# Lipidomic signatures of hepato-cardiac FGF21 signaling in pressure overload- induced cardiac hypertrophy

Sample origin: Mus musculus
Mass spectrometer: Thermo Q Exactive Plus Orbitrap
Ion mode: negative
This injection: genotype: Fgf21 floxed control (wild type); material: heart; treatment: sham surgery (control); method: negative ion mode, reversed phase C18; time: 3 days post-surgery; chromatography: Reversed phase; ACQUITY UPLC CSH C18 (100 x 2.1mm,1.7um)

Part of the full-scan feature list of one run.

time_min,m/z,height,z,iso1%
0.21,202.8563,2.1e5,-,-
0.34,202.8563,2.3e5,-,-
0.55,206.9879,3.2e5,-,-
0.55,208.9837,9.2e4,-,-
0.55,465.0180,6.8e4,-,-
0.55,173.0444,6.6e4,-,-
0.58,231.0098,1.7e5,-,-
0.58,245.0041,9.2e4,-,-
0.58,215.0918,8.3e4,-,-
0.58,358.9959,6.5e4,-,-
0.61,276.9541,2.8e5,-,-
0.61,171.9457,1.8e5,-,-
0.61,454.9269,1.6e5,-,-
0.61,273.9550,1.5e5,-,-
0.61,169.0858,1.3e5,-,-
0.61,161.9343,1.3e5,-,-
0.61,201.1124,1.2e5,-,-
0.61,211.0967,1.1e5,-,-
0.61,185.0808,8.7e4,-,-
0.61,199.0967,7.8e4,-,-
0.61,162.9792,7.4e4,-,-
0.61,225.1127,7.2e4,-,-
0.64,178.9767,2.3e5,-,-
0.64,500.9204,2.2e5,-,-
0.64,306.9097,2.0e5,-,-
0.64,164.8943,1.7e5,-,-
0.64,307.9016,1.5e5,-,-
0.64,309.9052,1.2e5,-,-
0.64,243.9058,1.2e5,-,-
0.64,216.8531,1.2e5,-,-
0.64,175.9676,1.1e5,-,-
0.64,262.9303,1.1e5,-,-
0.64,188.8867,9.2e4,-,-
0.64,289.9434,8.6e4,-,-
0.64,187.8878,8.5e4,-,-
0.64,502.9177,8.4e4,-,-
0.64,262.9097,8.1e4,-,-
0.64,242.1760,7.9e4,-,-
0.64,422.8866,7.7e4,-,-
0.68,173.9251,3.2e5,-,-
0.68,215.8452,2.9e5,-,-
0.68,156.8936,2.9e5,-,-
0.68,159.8926,2.8e5,-,-
0.68,160.8915,2.5e5,-,-
0.68,161.8928,2.0e5,-,-
0.68,158.8919,1.6e5,-,-
0.68,228.8534,1.5e5,-,-
0.68,201.9399,1.3e5,-,-
0.68,263.9174,1.2e5,-,-
0.68,202.8622,1.1e5,-,-
0.68,206.9417,8.4e4,-,-
0.68,203.9401,7.7e4,-,-
0.69,204.9395,1.8e5,-,-
0.69,190.8874,1.3e5,-,-
0.69,202.9388,1.1e5,-,-
0.71,241.1807,8.8e4,-,-
0.71,173.1172,8.3e4,-,-
0.71,184.8887,7.1e4,-,-
0.71,421.8859,1.5e5,-,-
0.71,214.0503,7.7e4,-,-
0.74,376.0989,2.8e5,-,-
0.74,421.1559,1.6e5,-,-
0.74,409.0964,1.5e5,-,-
0.74,475.1316,1.4e5,-,-
0.74,199.8637,1.2e5,-,-
0.74,361.1517,1.2e5,-,-
0.74,510.0796,1.1e5,-,-
0.74,422.1045,1.1e5,-,-
0.74,392.0942,1.0e5,-,-
0.74,187.1329,7.3e4,-,-
0.74,305.0033,6.8e4,-,-
0.74,423.1526,6.7e4,-,-
0.74,521.1370,6.7e4,-,-
0.74,152.9955,6.5e4,-,-
0.75,265.1481,2.9e5,-,-
0.75,241.1442,2.1e5,-,-
0.75,297.8784,2.0e5,-,-
0.75,260.8990,1.9e5,-,-
0.75,339.0546,1.8e5,-,-
0.75,587.3595,1.5e5,-,-
0.75,391.1073,1.4e5,-,-
0.75,154.0623,1.3e5,-,-
0.75,235.1336,1.2e5,-,-
0.75,448.1748,1.2e5,-,-
0.75,223.1698,1.0e5,-,-
0.75,679.3625,9.8e4,-,-
0.75,368.0574,9.7e4,-,-
0.75,202.8583,8.8e4,-,-
0.75,361.1643,8.0e4,-,-
0.75,412.0755,7.6e4,-,-
0.76,438.0992,1.1e5,-,-
0.76,396.0993,1.0e5,-,-
0.76,295.1551,1.0e5,-,-
0.76,267.1968,9.5e4,-,-
0.76,373.1430,9.1e4,-,-
0.76,456.2971,7.6e4,-,-
0.76,212.9973,6.6e4,-,-
0.77,218.9880,1.0e5,-,-
0.77,287.8976,6.6e4,-,-
0.77,552.0764,6.6e4,-,-
0.77,203.8566,6.5e4,-,-
0.77,163.8391,6.4e4,-,-
0.78,219.8322,1.7e5,-,-
0.78,243.1964,7.9e4,-,-
0.79,311.1638,2.1e5,1,21
0.79,555.2733,1.7e5,1,38
0.79,194.0813,1.2e5,-,-
0.79,619.2896,8.8e4,1,35
0.80,256.9064,3.1e5,-,-
0.80,394.2969,6.4e4,-,-
0.82,388.1562,2.6e5,1,26
0.82,225.1855,1.2e5,-,-
0.83,234.8196,1.5e5,-,-
0.83,208.0972,7.9e4,-,-
0.84,200.8508,2.2e5,-,-
0.84,447.1618,2.0e5,1,21
0.84,220.8868,6.9e4,-,-
0.85,239.1651,1.4e5,-,-
0.85,300.7845,8.8e4,-,-
0.85,299.7766,7.5e4,-,-
0.85,417.8765,7.0e4,-,-
0.86,161.9124,1.4e5,-,-
0.86,386.2378,8.6e4,-,-
0.86,269.2126,7.8e4,-,-
0.86,498.2633,7.4e4,-,-
0.87,219.8322,2.0e5,-,-
0.87,229.8612,1.9e5,-,-
0.87,183.8550,9.2e4,-,-
0.87,197.8558,9.0e4,-,-
0.87,251.2017,8.6e4,-,-
0.87,221.8293,7.7e4,-,-
0.87,507.2733,7.4e4,-,-
0.88,562.3158,1.8e5,1,33
0.88,277.8749,1.4e5,-,-
0.88,484.3285,1.4e5,-,-
0.88,295.2282,1.4e5,-,-
0.88,283.7818,7.0e4,-,-
0.89,216.8455,1.1e5,-,-
0.89,314.8692,8.0e4,-,-
0.90,297.8786,2.6e5,-,-
0.90,256.9552,1.0e5,-,-
0.90,534.3442,7.9e4,-,-
0.90,160.9815,6.6e4,-,-
0.90,456.8352,6.5e4,-,-
0.92,233.1543,2.4e5,1,21
0.92,324.8980,1.7e5,-,-
0.92,512.2995,1.3e5,-,-
0.92,299.8758,1.1e5,-,-
0.92,1179.6641,1.1e5,1,75
0.92,230.9879,9.2e4,-,-
0.92,204.9886,6.5e4,-,-
0.93,552.3104,2.4e5,1,34
0.93,761.2601,1.8e5,1,48
0.93,760.2622,1.2e5,-,-
0.94,552.3004,1.0e5,-,-
0.94,337.0298,1.0e5,-,-
0.94,212.9970,1.0e5,-,-
0.94,301.9560,9.4e4,-,-
0.94,433.0121,8.2e4,-,-
0.96,638.2593,1.8e5,-,-
0.96,227.2012,1.1e5,-,-
0.96,1091.6116,1.1e5,1,64
0.96,624.2040,8.5e4,-,-
0.96,344.9981,7.7e4,-,-
0.96,413.0260,7.1e4,-,-
0.96,563.0165,6.7e4,-,-
0.96,481.0131,6.5e4,-,-
0.97,273.0169,1.3e5,-,-
0.97,327.2335,1.2e5,-,-
0.97,186.9978,9.2e4,-,-
0.97,672.2098,8.9e4,-,-
0.97,245.0042,8.6e4,-,-
0.97,528.3099,8.0e4,-,-
0.98,673.2077,1.4e5,-,-
0.98,460.3286,1.1e5,-,-
0.98,230.9880,9.6e4,-,-
0.98,368.9997,7.8e4,-,-
0.98,702.3115,7.7e4,-,-
0.98,1043.6124,7.4e4,-,-
0.98,241.1807,7.4e4,-,-
0.99,552.2740,3.2e5,1,31
0.99,332.8273,1.6e5,-,-
0.99,340.2038,1.5e5,-,-
0.99,367.0041,9.1e4,-,-
0.99,298.9963,8.2e4,-,-
0.99,413.0059,8.0e4,-,-
0.99,516.3336,7.3e4,-,-
0.99,385.0118,6.5e4,-,-
1.00,271.2282,1.5e5,-,-
1.00,567.3400,1.1e5,-,-
1.00,253.2174,8.8e4,-,-
1.00,679.3137,7.8e4,-,-
1.02,303.2334,1.4e5,-,-
1.02,212.9973,9.3e4,-,-
1.02,650.2832,9.2e4,1,67
1.02,556.3260,9.0e4,-,-
1.02,333.0185,8.9e4,-,-
1.03,1083.6643,7.5e4,1,56
1.03,336.9936,6.7e4,-,-
1.04,504.3103,2.7e5,1,31
1.04,678.3107,1.7e5,-,-
1.04,712.2625,9.3e4,-,-
1.04,359.8462,9.2e4,-,-
1.04,492.3336,9.0e4,-,-
1.04,227.9066,6.4e4,-,-
1.05,189.0072,1.1e5,-,-
1.05,713.2603,1.1e5,1,40
1.05,388.2535,8.3e4,-,-
1.06,486.3442,1.2e5,1,38
1.07,526.3154,2.0e5,1,25
1.07,468.3334,1.8e5,1,30
1.07,297.2439,1.4e5,-,-
1.07,514.3202,1.3e5,-,-
1.07,488.3046,7.3e4,-,-
1.08,279.2332,1.5e5,1,25
1.08,322.7982,7.7e4,-,-
1.08,245.0042,7.1e4,-,-
1.10,250.1449,1.2e5,-,-
1.10,349.8174,7.6e4,-,-
1.12,401.8813,2.1e5,1,41
1.12,200.8507,1.9e5,-,-
1.12,220.8868,9.4e4,-,-
1.12,230.9880,7.0e4,-,-
1.16,526.2945,2.3e5,1,30
1.16,249.1496,1.2e5,-,-
1.16,197.8558,8.1e4,-,-
1.17,552.3317,7.3e4,-,-
1.17,417.8766,7.1e4,-,-
1.17,242.9057,6.7e4,-,-
1.21,959.6119,9.5e4,-,-
1.21,712.4054,8.7e4,-,-
1.22,194.9879,1.1e5,-,-
1.22,245.0041,7.0e4,-,-
1.22,313.8631,6.7e4,-,-
1.22,483.0458,6.6e4,-,-
1.24,624.3527,2.2e5,-,-
1.24,218.9881,1.4e5,-,-
1.24,530.3026,1.4e5,-,-
1.24,792.1839,9.4e4,-,-
1.24,529.0312,8.3e4,-,-
1.24,212.9971,8.2e4,-,-
1.24,249.0155,8.2e4,-,-
1.24,289.0117,7.7e4,-,-
1.24,409.0311,6.4e4,-,-
1.25,608.3190,1.9e5,1,27
1.25,323.0138,1.6e5,-,-
1.25,264.1607,1.5e5,-,-
1.25,267.0065,1.0e5,-,-
1.25,451.0395,8.7e4,-,-
1.25,533.0432,7.9e4,-,-
1.25,154.9913,7.8e4,-,-
1.25,463.0229,7.5e4,-,-
1.25,230.9880,7.1e4,-,-
1.25,523.0222,6.8e4,-,-
1.25,266.9900,6.7e4,-,-
1.25,477.0184,6.6e4,-,-
1.25,254.9898,6.5e4,-,-
1.26,460.2840,1.9e5,-,-
1.26,670.2898,1.2e5,-,-
1.26,643.2543,1.0e5,-,-
1.26,308.9982,8.7e4,-,-
1.26,401.0427,7.8e4,-,-
1.26,557.3214,7.5e4,-,-
1.26,511.0402,7.5e4,-,-
1.26,221.0037,6.9e4,-,-
1.26,625.0499,6.8e4,-,-
1.26,573.0380,6.7e4,-,-
1.26,363.0097,6.7e4,-,-
1.26,427.0215,6.5e4,-,-
1.27,480.3006,2.1e5,1,28
1.27,255.2329,1.6e5,-,-
1.27,197.0023,1.1e5,-,-
1.27,419.0331,8.2e4,-,-
1.27,286.9963,7.4e4,-,-
1.27,579.0277,7.3e4,-,-
1.27,429.0373,7.3e4,-,-
1.27,298.8658,6.7e4,-,-
1.27,581.0444,6.5e4,-,-
1.27,449.0242,6.4e4,-,-
1.28,321.2206,1.7e5,-,-
1.28,314.8610,8.8e4,-,-
1.28,269.0057,7.1e4,-,-
1.29,444.3338,1.2e5,-,-
1.29,1061.6806,1.1e5,1,71
1.29,343.8535,1.1e5,-,-
1.29,186.9978,1.0e5,-,-
1.29,791.1857,7.8e4,-,-
1.29,195.0065,7.5e4,-,-
1.29,187.9772,6.8e4,-,-
1.30,152.9957,1.2e5,-,-
1.30,212.9973,9.7e4,-,-
1.30,245.0043,9.3e4,-,-
1.30,353.0247,9.1e4,-,-
1.30,506.3256,8.9e4,-,-
1.30,625.3560,8.4e4,-,-
1.30,369.0364,8.0e4,-,-
1.30,947.6120,7.7e4,-,-
1.30,531.0275,6.8e4,-,-
1.31,206.9879,1.5e5,-,-
1.32,281.2490,1.4e5,-,-
1.32,545.0255,6.8e4,-,-
1.32,183.8551,6.6e4,-,-
1.33,568.3531,2.3e5,-,-
1.33,230.9883,6.7e4,-,-
1.35,592.3629,1.2e5,-,-
1.35,381.1963,9.3e4,-,-
1.35,299.2596,7.1e4,-,-
1.35,488.3599,7.1e4,-,-
1.36,390.2691,1.8e5,-,-
1.37,470.3491,1.5e5,-,-
1.38,584.3578,2.1e5,1,33
1.39,157.8998,6.4e4,-,-
1.41,401.8813,2.1e5,-,-
1.42,684.4103,1.5e5,-,-
1.43,450.3596,1.8e5,1,29
1.45,219.8323,1.3e5,-,-
1.45,349.8173,7.3e4,-,-
1.47,256.9065,2.1e5,-,-
1.47,459.2947,1.4e5,1,33
1.47,277.8749,8.5e4,-,-
1.47,197.8559,8.5e4,-,-
1.47,417.8765,8.0e4,-,-
1.48,202.8622,8.8e4,-,-
1.49,202.8583,6.4e4,-,-
1.53,199.8638,7.5e4,-,-
1.58,552.3680,6.5e4,1,44
1.59,466.2944,1.0e5,1,34
1.61,242.9058,7.7e4,-,-
1.62,217.8777,7.2e4,-,-
1.64,401.1432,1.8e5,1,19
1.64,430.1460,7.1e4,-,-
1.66,161.9125,1.2e5,-,-
1.66,260.8991,1.1e5,-,-
1.69,402.8815,7.9e4,-,-
1.70,287.9040,2.2e5,-,-
1.70,456.8332,6.6e4,-,-
1.71,215.8454,3.0e5,-,-
1.72,220.8869,8.0e4,-,-
1.72,212.9973,7.7e4,-,-
1.75,259.0011,1.5e5,-,-
1.75,340.8601,1.0e5,-,-
1.75,406.1461,9.3e4,-,-
1.75,305.0232,8.8e4,-,-
1.75,601.0313,7.5e4,-,-
1.76,508.3308,3.2e5,-,-
1.76,212.9973,1.1e5,-,-
1.76,162.9976,9.3e4,-,-
1.76,255.0062,8.3e4,-,-
1.76,497.0248,8.0e4,-,-
1.76,349.0137,7.7e4,-,-
1.76,509.0244,7.0e4,-,-
1.76,215.0131,6.8e4,-,-
1.76,228.9918,6.5e4,-,-
1.77,558.3339,2.3e5,1,31
1.77,229.0090,1.1e5,-,-
1.77,230.9882,1.0e5,-,-
1.77,223.0195,7.8e4,-,-
1.77,413.0062,7.6e4,-,-
1.77,505.0119,7.1e4,-,-
1.77,535.0221,6.7e4,-,-
1.78,636.3503,1.8e5,1,40
1.78,652.3839,1.5e5,1,45
1.78,246.9999,1.4e5,-,-
1.78,819.2169,1.4e5,-,-
1.78,585.3525,1.2e5,-,-
1.78,283.0012,1.1e5,-,-
1.78,383.0156,1.1e5,-,-
1.78,214.9931,1.1e5,-,-
1.78,671.2856,1.1e5,-,-
1.78,405.0172,1.0e5,-,-
1.78,365.0249,9.2e4,-,-
1.78,173.0020,9.1e4,-,-
1.78,183.0064,8.6e4,-,-
1.78,369.0363,8.1e4,-,-
1.78,287.0327,7.9e4,-,-
1.78,421.0122,7.7e4,-,-
1.78,519.0268,7.7e4,-,-
1.78,531.0273,7.3e4,-,-
1.78,377.0250,7.1e4,-,-
1.78,545.0432,6.7e4,-,-
1.78,260.9991,6.6e4,-,-
1.78,513.0366,6.5e4,-,-
1.79,218.9880,1.6e5,-,-
1.79,291.0076,1.5e5,-,-
1.79,437.0235,1.0e5,-,-
1.79,387.0269,9.3e4,-,-
1.79,245.0041,9.0e4,-,-
1.79,353.0049,8.1e4,-,-
1.79,171.0063,7.7e4,-,-
1.79,367.0208,7.6e4,-,-
1.79,537.0186,6.8e4,-,-
1.80,355.0204,1.7e5,-,-
1.80,339.0089,1.2e5,-,-
1.80,472.3647,1.2e5,-,-
1.80,698.3210,1.2e5,-,-
1.80,343.8535,1.1e5,-,-
1.80,248.9992,8.5e4,-,-
1.80,547.0214,7.9e4,-,-
1.80,640.2934,7.9e4,-,-
1.80,572.3735,7.7e4,-,-
